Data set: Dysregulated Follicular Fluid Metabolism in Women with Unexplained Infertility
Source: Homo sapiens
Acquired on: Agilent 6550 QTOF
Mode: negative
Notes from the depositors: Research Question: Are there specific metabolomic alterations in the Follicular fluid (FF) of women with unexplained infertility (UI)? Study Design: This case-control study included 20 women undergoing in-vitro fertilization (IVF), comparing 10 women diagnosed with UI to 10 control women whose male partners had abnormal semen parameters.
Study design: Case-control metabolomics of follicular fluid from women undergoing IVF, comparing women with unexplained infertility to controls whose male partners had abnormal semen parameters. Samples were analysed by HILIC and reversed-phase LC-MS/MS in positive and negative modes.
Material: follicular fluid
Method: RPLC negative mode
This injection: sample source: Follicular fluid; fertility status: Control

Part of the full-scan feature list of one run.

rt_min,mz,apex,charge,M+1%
4.70,397.1686,2.1e4,1,24
4.87,187.1279,2.0e4,-,-
4.96,293.1671,1.0e4,1,21
5.14,395.1533,8.6e3,-,-
5.16,209.1483,3.9e4,1,13
5.16,221.8372,8.3e3,-,-
5.19,253.1371,2.1e4,1,16
5.27,383.1444,4.8e4,1,20
5.34,551.2354,1.1e4,1,27
5.44,312.1676,7.7e3,-,-
5.50,310.1705,2.5e4,-,-
5.50,274.1944,1.2e4,1,17
5.55,421.1321,1.4e4,1,23
5.69,374.2126,4.2e4,1,20
5.69,595.2606,1.0e4,1,32
5.78,489.1992,2.1e4,1,20
5.83,425.1898,2.8e4,1,25
5.95,347.2138,3.9e4,1,22
5.95,293.1674,8.4e3,1,21
5.99,639.2866,9.5e3,1,29
6.12,253.0761,8.9e4,1,12
6.12,533.2259,7.7e4,1,21
6.12,425.1081,5.3e4,1,20
6.16,367.1506,1.0e6,1,20
6.16,489.2304,1.3e4,1,33
6.16,237.1090,1.3e4,-,-
6.19,413.1907,4.9e4,1,23
6.32,487.2949,5.6e4,1,28
6.32,345.1984,4.0e4,1,22
6.32,491.2439,8.3e3,-,-
6.39,577.2523,2.1e5,1,22
6.39,497.2605,1.5e4,1,31
6.39,620.2862,1.4e4,-,-
6.39,587.2787,1.3e4,-,-
6.39,493.2310,1.1e4,-,-
6.56,369.1641,3.1e5,1,18
6.56,465.2390,1.7e4,1,25
6.56,437.1280,9.8e3,1,26
6.61,621.2785,3.9e5,1,25
6.61,338.2025,1.4e5,1,16
6.61,421.1457,6.8e4,1,20
6.61,302.2259,4.6e4,1,18
6.61,631.3055,3.2e4,1,29
6.61,431.1738,1.8e4,1,21
6.61,348.2290,1.7e4,-,-
6.61,409.2358,1.2e4,1,31
6.61,327.1546,8.0e3,-,-
6.71,415.2051,2.4e4,1,25
6.71,537.2563,2.0e4,-,-
6.71,449.1617,1.9e4,1,23
6.71,539.2518,8.1e3,-,-
6.76,383.1798,2.5e4,1,19
6.76,385.1933,1.2e4,-,-
6.84,464.2916,5.0e4,-,-
6.84,427.2056,2.2e4,1,24
6.84,509.2636,1.4e4,1,31
6.89,665.3043,4.6e5,1,28
6.89,675.3317,5.5e4,1,31
6.89,581.2824,4.1e4,-,-
6.89,983.5492,1.6e4,1,47
6.89,981.5362,1.3e4,1,56
6.99,649.3545,1.4e6,1,35
6.99,659.3834,6.3e5,1,38
6.99,599.3620,7.2e4,1,34
6.99,447.1249,7.0e4,1,18
6.99,707.3112,4.9e4,1,37
6.99,511.2799,3.3e4,1,31
6.99,311.2141,9.6e3,1,26
6.99,727.3658,8.8e3,1,36
7.03,717.3392,1.7e4,1,39
7.11,709.3285,4.9e5,1,34
7.11,719.3559,9.0e4,1,31
7.11,859.4140,1.3e4,1,39
7.15,625.3088,6.7e4,1,25
7.15,313.2294,8.9e3,1,26
7.22,879.5293,8.4e4,1,46
7.22,485.2899,5.6e4,1,27
7.29,397.1970,2.4e5,1,20
7.29,407.2711,4.0e4,1,25
7.29,495.2867,3.9e4,-,-
7.29,443.2477,2.9e4,1,25
7.29,903.4408,2.6e4,1,37
7.29,293.1711,1.2e4,1,15
7.29,913.4690,1.1e4,1,38
7.34,753.3558,4.0e5,1,32
7.34,395.1815,1.6e5,1,22
7.34,763.3835,9.3e4,1,32
7.34,669.3344,6.3e4,1,28
7.34,983.5296,2.9e4,1,46
7.34,496.2915,2.1e4,-,-
7.34,341.1708,9.0e3,1,21
7.41,399.2115,1.2e5,1,19
7.41,249.1463,5.3e4,1,15
7.41,583.2448,2.1e4,1,37
7.41,506.2549,1.9e4,1,31
7.41,546.2852,1.9e4,1,24
7.47,448.2987,5.1e5,1,27
7.47,483.2783,6.4e4,1,48
7.47,947.4674,4.0e4,1,38
7.47,957.4950,1.9e4,1,43
